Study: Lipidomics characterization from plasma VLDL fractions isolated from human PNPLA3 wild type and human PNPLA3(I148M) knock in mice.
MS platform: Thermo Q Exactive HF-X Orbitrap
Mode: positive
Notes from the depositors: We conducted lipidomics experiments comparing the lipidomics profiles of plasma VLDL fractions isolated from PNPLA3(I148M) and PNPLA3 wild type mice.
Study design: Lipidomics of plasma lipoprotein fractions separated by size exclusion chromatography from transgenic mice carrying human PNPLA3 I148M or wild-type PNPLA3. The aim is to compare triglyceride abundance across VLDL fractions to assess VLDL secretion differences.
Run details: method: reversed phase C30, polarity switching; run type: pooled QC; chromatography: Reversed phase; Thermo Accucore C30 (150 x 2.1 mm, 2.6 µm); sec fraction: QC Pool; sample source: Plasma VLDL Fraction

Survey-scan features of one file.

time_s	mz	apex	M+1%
982	221.1759	2.1e5	-
983	712.6091	1.1e6	44
983	717.5640	1.0e6	43
983	297.1670	2.4e5	-
983	730.6833	2.2e5	-
984	846.6377	2.2e5	71
985	453.3578	2.2e5	-
987	606.5097	2.9e5	-
987	351.3297	2.1e5	-
987	210.1601	2.1e5	-
988	246.1013	8.6e5	-
988	506.4726	5.6e5	44
989	588.5566	4.4e5	35
989	369.3514	3.9e5	-
989	593.5115	2.6e5	-
989	519.5250	2.1e5	-
992	257.1722	2.2e5	-
994	593.5667	2.4e5	-
995	648.5720	7.3e5	50
995	802.6321	4.6e5	61
995	790.5890	2.7e5	-
995	340.3322	2.2e5	-
997	804.5911	8.3e5	50
997	211.1805	2.4e5	-
998	773.6533	8.5e5	48
998	313.1618	2.2e5	-
998	610.5204	2.1e5	-
999	231.1200	2.1e5	-
1000	639.5828	3.0e5	-
1000	782.6061	2.6e5	-
1000	414.2697	2.6e5	-
1001	252.1447	2.1e5	-
1001	567.4921	2.1e5	-
1002	848.6551	4.4e5	59
1002	293.2698	2.3e5	-
1002	791.6584	2.3e5	-
1002	248.1868	2.1e5	-
1003	795.6111	4.3e5	60
1003	548.4839	3.5e5	-
1003	638.5732	3.1e5	-
1003	211.0966	2.2e5	-
1003	265.2386	2.1e5	-
1004	513.4198	2.2e5	-
1005	769.5954	8.2e5	51
1005	790.6520	4.5e5	-
1005	764.6405	8.2e5	51
1008	214.0499	2.4e5	-
1009	489.4781	3.9e5	-
1009	850.6688	2.6e5	-
1010	774.6362	3.2e5	63
1010	341.1932	2.5e5	-
1011	799.6695	8.5e5	56
1012	356.2852	2.3e5	-
1012	267.1568	2.1e5	-
1013	585.4771	2.2e5	-
1013	388.2540	2.7e5	-
1014	746.6625	4.3e5	-
1014	354.3365	3.5e5	-
1014	425.3664	2.6e5	-
1014	791.6939	2.6e5	-
1014	645.6663	2.2e5	-
1014	497.4244	2.1e5	-
1015	780.5908	5.6e5	62
1015	306.0312	2.5e5	-
1015	719.6503	2.2e5	-
1015	295.1878	2.2e5	-
1016	573.9009	3.4e5	-
1017	509.4943	3.0e5	-
1017	681.5929	2.2e5	-
1018	707.4919	3.1e5	-
1018	287.1465	2.2e5	-
1019	835.6666	1.2e6	58
1019	549.5154	4.4e5	-
1019	732.5907	3.4e5	-
1019	736.6410	2.5e5	-
1019	590.6068	2.4e5	-
1019	208.0394	2.2e5	-
1020	203.4166	3.4e5	-
1020	743.6782	3.0e5	-
1020	725.6883	2.5e5	-
1020	203.4226	2.2e5	-
1020	319.2842	2.2e5	-
1021	761.6723	3.5e5	-
1021	1072.9422	2.4e5	-
1021	785.6888	2.2e5	-
1021	816.6940	9.7e5	-
1021	508.4914	8.3e5	-
1021	824.6531	6.7e5	54
1021	578.5717	6.7e5	28
1021	399.3082	5.3e5	-
1021	1021.8323	3.2e5	-
1021	311.2558	2.7e5	-
1021	710.6158	2.4e5	-
1021	667.6631	2.4e5	-
1021	240.1453	2.2e5	-
1021	325.1982	2.2e5	-
1021	542.4265	2.1e5	-
1021	323.1826	2.1e5	-
1022	299.1097	7.3e5	-
1022	327.1776	2.2e5	-
